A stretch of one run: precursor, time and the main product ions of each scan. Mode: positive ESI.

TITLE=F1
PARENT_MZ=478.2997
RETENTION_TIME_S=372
(89.0636,8)
(128.9582,2)
(133.0903,10)
(147.0850,8)
(166.0945,2)
(177.1160,5)
(233.0761,2)
(243.1284,2)
(261.1361,4)
(287.1563,2)
(305.1634,6)
(306.1702,3)
(306.2882,3)
(333.1778,3)
(337.2815,15)
(338.2873,2)
(349.1981,5)
(393.2173,9)
(407.2190,3)
(437.2482,6)
(438.2511,3)
(451.2396,4)
(452.2484,3)
(465.2618,4)
(475.2888,6)
(475.7819,4)
(476.2947,2)
(478.2948,100)

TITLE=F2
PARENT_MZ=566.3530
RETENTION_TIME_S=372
(133.0895,6)
(294.2122,100)
(295.2165,19)
(566.3505,67)

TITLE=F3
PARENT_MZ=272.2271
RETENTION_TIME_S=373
(71.0874,6)
(81.0721,7)
(85.1033,6)
(90.0568,100)
(95.0872,25)
(109.1036,11)

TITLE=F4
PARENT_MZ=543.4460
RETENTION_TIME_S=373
(90.0569,80)
(183.1779,13)
(272.2271,100)
(273.2305,18)

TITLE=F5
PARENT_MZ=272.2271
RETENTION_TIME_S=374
(71.0873,6)
(81.0716,9)
(85.1024,5)
(90.0567,100)
(95.0872,24)
(109.1033,10)

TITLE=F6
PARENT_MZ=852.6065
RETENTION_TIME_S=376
(310.1730,20)
(316.1900,66)
(328.1834,14)
(399.2205,9)
(537.4004,6)
(581.3896,100)
(582.3931,36)
(583.3951,7)
(757.4774,4)

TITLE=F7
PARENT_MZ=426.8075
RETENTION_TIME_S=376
(90.0562,33)
(223.1410,18)
(225.1543,6)
(241.1518,11)
(243.1659,5)
(252.2722,64)
(253.2758,12)
(259.1581,5)
(266.1826,93)
(267.1859,16)
(268.1906,4)
(270.2827,15)
(272.2259,9)
(284.1929,67)
(285.1971,14)
(302.2054,24)
(310.1722,100)
(311.1751,16)
(328.1832,51)
(329.1899,10)
(346.1957,5)
(399.2207,10)

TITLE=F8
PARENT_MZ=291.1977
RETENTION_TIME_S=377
(81.9962,7)
(90.0559,8)
(128.0020,12)
(142.9881,8)
(146.0117,5)
(217.0522,10)
(221.1229,5)
(223.1384,38)
(225.1528,7)
(241.1492,17)
(243.1618,8)
(254.2157,4)
(261.1773,6)
(264.1679,6)
(266.1443,4)
(266.1811,100)
(267.1826,17)
(270.1723,4)
(283.1401,5)
(284.1917,58)
(285.1922,9)

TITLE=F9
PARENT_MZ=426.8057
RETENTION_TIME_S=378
(90.0557,46)
(183.1761,5)
(223.1394,23)
(225.1566,7)
(241.1490,17)
(243.1666,6)
(252.2703,22)
(253.2738,7)
(259.1626,7)
(264.1661,4)
(266.1805,89)
(267.1843,18)
(270.2789,6)
(272.2225,5)
(282.1765,6)
(284.1913,69)
(285.1961,7)
(302.2022,22)
(310.1717,100)
(311.1738,20)
(328.1820,49)
(329.1844,13)
(399.2159,11)

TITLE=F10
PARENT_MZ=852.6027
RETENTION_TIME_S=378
(310.1713,13)
(316.1882,100)
(328.1820,9)
(399.2193,6)
(581.3867,58)
(582.3906,19)
(583.3936,4)
(757.4740,9)

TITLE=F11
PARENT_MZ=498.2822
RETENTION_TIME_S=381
(88.0399,8)
(155.0113,17)
(165.0924,4)
(173.0199,9)
(239.2368,5)
(313.2734,100)
(314.2777,23)
(326.2668,15)

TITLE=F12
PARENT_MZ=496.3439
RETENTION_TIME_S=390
(86.0968,5)
(104.1080,22)
(125.0004,6)
(184.0749,100)
(185.0776,7)
(313.2776,6)
(478.3352,5)
(496.3452,12)

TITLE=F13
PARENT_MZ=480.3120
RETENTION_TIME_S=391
(95.0868,4)
(308.3000,11)
(339.2922,100)
(340.2954,28)
(478.2859,51)
(478.7867,23)

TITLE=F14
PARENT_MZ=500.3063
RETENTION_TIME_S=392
(89.0623,3)
(102.0698,2)
(121.0672,6)
(133.0895,7)
(144.0803,3)
(147.0839,2)
(149.1005,1)
(165.0949,2)
(166.0933,2)
(177.1158,4)
(184.0776,2)
(185.0789,2)
(199.0992,1)
(233.1944,6)
(277.2231,3)
(287.1545,1)
(339.2956,1)
(363.1844,2)
(407.2122,4)
(408.2146,1)
(451.2395,4)
(459.2564,4)
(495.2647,3)
(497.2961,7)
(497.7979,3)
(498.2979,3)
(500.3049,100)

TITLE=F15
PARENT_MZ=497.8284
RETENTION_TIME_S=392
(89.0619,58)
(102.0699,21)
(104.1093,21)
(121.0674,86)
(124.0830,12)
(133.0883,89)
(144.0795,20)
(147.0828,35)
(149.0986,15)
(165.0945,35)
(166.0948,18)
(177.1163,49)
(184.0770,98)
(221.1419,15)
(233.1952,100)
(234.1976,17)
(277.2227,46)
(363.1846,24)
(407.2130,61)
(408.2152,11)
(451.2399,53)
(452.2451,19)
(495.2671,29)
(495.3386,16)
(496.2678,13)

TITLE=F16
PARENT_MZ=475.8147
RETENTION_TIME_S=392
(89.0617,58)
(93.0724,11)
(102.0705,12)
(121.0673,100)
(122.0703,10)
(133.0885,77)
(135.0830,9)
(144.0794,12)
(147.0833,28)
(149.0989,15)
(165.0951,34)
(166.0951,9)
(177.1157,32)
(199.0986,9)
(233.1950,68)
(234.1960,11)
(271.1588,8)
(277.2217,39)
(287.1531,13)
(331.1794,8)
(339.2958,20)
(363.1846,17)
(407.2121,45)
(408.2176,10)
(451.2398,40)
(452.2391,10)

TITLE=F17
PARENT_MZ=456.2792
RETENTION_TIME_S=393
(89.0620,11)
(93.0722,4)
(102.0700,4)
(121.0673,28)
(122.0706,3)
(133.0886,13)
(147.0835,6)
(149.0991,2)
(165.0948,6)
(177.1167,5)
(199.0982,3)
(233.0770,3)
(233.1943,12)
(234.1985,2)
(243.1253,2)
(271.1577,2)
(277.2215,4)
(287.1504,2)
(331.1784,3)
(363.1840,4)
(375.2063,2)
(407.2111,6)
(451.2397,5)
(453.2692,25)
(453.7723,19)
(454.2724,6)
(454.7736,2)
(456.2783,100)

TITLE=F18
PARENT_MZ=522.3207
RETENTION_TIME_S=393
(87.0453,1)
(89.0619,11)
(93.0719,2)
(102.0701,2)
(121.0670,13)
(124.0835,3)
(133.0882,12)
(144.0806,3)
(147.0837,4)
(149.0990,2)
(165.0947,5)
(166.0943,2)
(177.1167,7)
(184.0783,3)
(221.1425,2)
(233.1949,12)
(234.1975,2)
(277.2223,5)
(363.1844,3)
(407.2128,6)
(408.2159,1)
(451.2395,6)
(452.2428,1)
(495.2672,3)
(519.3102,12)
(519.8114,10)
(520.3115,4)
(522.3188,100)

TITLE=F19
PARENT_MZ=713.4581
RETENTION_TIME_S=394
(133.0888,1)
(713.4585,100)

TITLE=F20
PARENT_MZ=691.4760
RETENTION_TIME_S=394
(87.0462,7)
(89.0618,41)
(121.0674,23)
(131.0729,8)
(133.0888,81)
(134.0924,6)
(147.0835,23)
(149.0992,10)
(163.1151,5)
(165.0945,27)
(167.1102,4)
(175.1008,8)
(177.1161,33)
(191.1107,7)
(193.1264,5)
(209.1217,10)
(211.1369,5)
(221.1428,7)
(233.1950,83)
(234.1984,15)
(259.2114,10)
(275.2428,5)
(277.2222,100)
(278.2255,21)
(303.2381,4)
(321.2492,10)
(691.4752,5)

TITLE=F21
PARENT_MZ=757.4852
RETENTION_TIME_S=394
(133.0887,1)
(754.5351,1)
(757.4857,100)

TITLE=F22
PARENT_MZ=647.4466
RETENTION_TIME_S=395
(87.0458,8)
(89.0614,50)
(121.0670,34)
(131.0725,6)
(133.0883,78)
(134.0918,6)
(135.0832,5)
(147.0831,29)
(149.0985,12)
(163.1148,7)
(165.0939,32)
(167.1093,4)
(175.1003,5)
(177.1158,27)
(191.1103,7)
(209.1210,10)
(221.1424,5)
(233.1942,100)
(234.1975,19)
(259.2101,9)
(275.2415,4)
(277.2210,100)
(278.2246,21)
(321.2478,8)

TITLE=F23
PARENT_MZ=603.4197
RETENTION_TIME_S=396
(87.0457,6)
(89.0615,44)
(121.0670,38)
(133.0882,67)
(134.0918,6)
(135.0829,4)
(147.0831,27)
(149.0989,11)
(163.1146,6)
(165.0940,34)
(177.1158,22)
(191.1100,5)
(209.1208,11)
(233.1941,100)
(234.1975,19)
(259.2099,7)
(277.2211,89)
(278.2245,20)
(321.2476,7)

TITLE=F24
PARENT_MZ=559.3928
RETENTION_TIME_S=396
(89.0615,41)
(121.0669,48)
(122.0704,5)
(133.0882,56)
(134.0915,5)
(135.0831,5)
(147.0830,29)
(149.0987,11)
(163.1142,6)
(165.0939,38)
(166.0975,4)
(177.1163,18)
(191.1098,4)
(209.1206,11)
(233.1940,100)
(234.1974,20)
(259.2098,5)
(277.2210,80)
(278.2246,17)
(321.2475,4)
(447.2663,4)

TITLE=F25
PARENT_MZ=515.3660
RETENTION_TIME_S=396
(89.0615,38)
(93.0715,4)
(121.0669,66)
(122.0703,6)
(133.0883,46)
(135.0830,6)
(147.0829,32)
(149.0988,11)
(163.1147,6)
(165.0939,43)
(166.0974,5)
(177.1163,14)
(209.1205,12)
(233.1941,100)
(234.1976,19)
(277.2209,65)
(278.2244,13)
(403.2388,7)

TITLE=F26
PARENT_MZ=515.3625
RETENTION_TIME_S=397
(89.0608,42)
(93.0712,5)
(119.0506,4)
(119.0865,4)
(121.0661,69)
(122.0692,7)
(133.0874,44)
(135.0820,6)
(147.0819,33)
(149.0973,11)
(159.1184,4)
(163.1135,7)
(165.0927,41)
(166.0962,5)
(177.1155,13)
(209.1189,11)
(233.1923,100)
(234.1958,20)
(277.2187,62)
(278.2223,13)
(403.2361,6)

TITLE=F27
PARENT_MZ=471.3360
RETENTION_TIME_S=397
(89.0608,40)
(91.0552,4)
(93.0709,8)
(119.0504,5)
(119.0869,5)
(121.0662,94)
(122.0697,11)
(133.0873,39)
(135.0820,7)
(147.0819,34)
(149.0974,11)
(150.0687,5)
(159.1188,5)
(163.1134,7)
(165.0925,54)
(166.0957,6)
(177.1199,8)
(209.1188,13)
(233.1923,100)
(234.1958,20)
(277.2185,54)
(278.2224,11)
(359.2089,10)

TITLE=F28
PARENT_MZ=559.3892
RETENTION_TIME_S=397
(87.0450,4)
(89.0608,41)
(121.0660,47)
(122.0696,5)
(133.0872,55)
(134.0907,4)
(135.0821,5)
(147.0820,29)
(149.0975,10)
(163.1134,6)
(165.0927,40)
(166.0960,4)
(177.1147,18)
(191.1086,4)
(209.1194,12)
(233.1923,100)
(234.1960,20)
(259.2088,5)
(277.2189,80)
(278.2226,18)
(321.2444,5)
(447.2623,5)

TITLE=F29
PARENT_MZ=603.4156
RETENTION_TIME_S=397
(87.0454,5)
(89.0607,45)
(121.0660,38)
(133.0872,65)
(134.0911,5)
(135.0821,4)
(147.0818,26)
(149.0975,11)
(163.1132,6)
(165.0927,36)
(177.1143,23)
(191.1085,5)
(209.1190,11)
(233.1924,100)
(234.1956,19)
(259.2079,7)
(277.2189,89)
(278.2225,18)
(321.1856,5)
(321.2461,6)
(343.1987,4)
(491.2889,4)

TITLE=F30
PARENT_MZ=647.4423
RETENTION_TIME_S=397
(87.0453,8)
(89.0607,50)
(121.0660,32)
(131.0717,5)
(133.0873,77)
(134.0905,6)
(135.0822,5)
(147.0818,26)
(149.0974,14)
(163.1134,7)
(165.0927,33)
(167.1073,4)
(175.1000,5)
(177.1143,30)
(191.1083,6)
(193.1241,4)
(209.1195,10)
(221.1400,5)
(233.1923,100)
(234.1955,18)
(259.2075,9)
(277.2190,98)
(278.2227,20)
(321.2449,8)
(343.1985,5)
(365.2132,5)

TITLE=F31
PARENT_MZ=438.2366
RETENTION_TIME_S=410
(140.0530,100)
(141.0555,11)
(142.0499,5)
(171.0955,33)
(197.0740,57)
(198.0765,5)
(250.1603,7)
(268.1472,17)
(269.1512,5)
(397.2407,14)
(398.2415,5)
(415.2514,10)
(433.2631,5)

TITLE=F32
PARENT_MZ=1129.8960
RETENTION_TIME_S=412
(177.1630,4)
(249.1854,5)
(323.2754,5)
(341.2838,18)
(342.2856,4)
(359.2943,100)
(360.2978,24)

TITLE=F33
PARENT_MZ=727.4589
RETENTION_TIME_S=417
(727.2773,1)
(727.4581,100)

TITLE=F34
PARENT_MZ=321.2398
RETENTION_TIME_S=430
(109.1009,5)
(321.2392,100)

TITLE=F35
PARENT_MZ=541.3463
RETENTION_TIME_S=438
(89.0594,10)
(134.0885,4)
(166.0876,4)
(177.1111,10)
(343.2198,6)
(481.3654,22)
(482.3698,5)
(538.3417,10)
(539.3420,4)
(541.3442,100)

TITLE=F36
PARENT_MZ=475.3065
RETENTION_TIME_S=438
(89.0602,15)
(102.0653,6)
(133.0863,10)
(144.0764,7)
(177.1136,7)
(307.1081,5)
(381.1943,8)
(473.3378,6)
(475.3050,100)

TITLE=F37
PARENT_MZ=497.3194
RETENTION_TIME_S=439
(89.0603,9)
(133.0860,8)
(144.0774,4)
(166.0875,3)
(177.1129,7)
(337.2050,4)
(481.2710,4)
(494.3171,8)
(497.3192,100)

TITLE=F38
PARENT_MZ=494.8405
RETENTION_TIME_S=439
(89.0610,71)
(128.9530,27)
(133.0862,50)
(177.1118,55)
(493.3131,100)

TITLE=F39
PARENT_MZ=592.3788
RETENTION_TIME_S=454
(89.0604,5)
(123.1202,4)
(128.9540,5)
(133.0840,6)
(144.0791,4)
(177.1094,6)
(317.1760,14)
(548.8561,5)
(589.3948,5)
(589.4363,6)
(592.3793,100)

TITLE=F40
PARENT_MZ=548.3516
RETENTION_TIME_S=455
(166.0904,4)
(548.3531,100)

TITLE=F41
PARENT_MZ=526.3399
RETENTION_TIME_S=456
(89.0594,5)
(133.0869,13)
(142.0253,5)
(177.1117,5)
(181.1209,3)
(526.3378,100)

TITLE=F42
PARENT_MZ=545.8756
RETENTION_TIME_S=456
(128.9520,100)
(133.0836,67)
(164.0093,42)
(177.1120,82)
(504.3259,65)

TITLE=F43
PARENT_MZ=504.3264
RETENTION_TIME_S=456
(89.0613,12)
(128.9503,9)
(133.0834,7)
(504.3262,100)

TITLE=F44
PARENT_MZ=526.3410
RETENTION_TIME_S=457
(133.0856,18)
(523.3186,7)
(526.3361,100)

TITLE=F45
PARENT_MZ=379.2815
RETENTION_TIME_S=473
(154.1221,17)
(336.1753,3)
(379.2816,100)

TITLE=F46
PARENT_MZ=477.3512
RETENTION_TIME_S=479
(251.0460,31)
(307.1102,24)
(308.1090,4)
(323.2528,7)
(363.1723,23)
(459.3412,100)
(460.3424,30)
(477.3495,60)

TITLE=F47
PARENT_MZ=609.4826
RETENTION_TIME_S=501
(327.2279,100)
(328.2325,22)

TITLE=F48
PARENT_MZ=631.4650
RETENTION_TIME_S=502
(269.1107,5)
(327.2247,100)
(328.2267,12)
(611.4456,6)
(629.4276,8)
(631.4640,17)

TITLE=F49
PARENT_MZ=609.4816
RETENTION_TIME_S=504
(327.2271,100)
(328.2317,21)
(607.3573,8)

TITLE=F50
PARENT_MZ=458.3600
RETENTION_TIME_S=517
(128.9578,6)
(184.8878,8)
(281.0501,5)
(458.3614,100)

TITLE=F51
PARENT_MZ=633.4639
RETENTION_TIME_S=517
(154.1220,4)
(155.0144,3)
(172.1351,3)
(289.1359,3)
(462.3305,3)
(598.4277,3)
(631.4057,3)
(633.4630,100)

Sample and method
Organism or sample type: Homo sapiens
MS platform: maXis
Preparation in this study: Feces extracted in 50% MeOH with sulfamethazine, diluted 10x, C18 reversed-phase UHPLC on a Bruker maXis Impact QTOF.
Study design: Fecal samples from people with HIV who use opioids and methamphetamine were profiled by untargeted metabolomics. Each sample was run with and without a buffer, alongside blanks and standard mixes. The design mainly compares the two preparations.
Sample: extract: 50% methanol; material: feces; clinical group: HIV infection with opioid and methamphetamine addiction; method: C18 RP-UHPLC, Bruker maXis Impact; treatment: with buffer
Data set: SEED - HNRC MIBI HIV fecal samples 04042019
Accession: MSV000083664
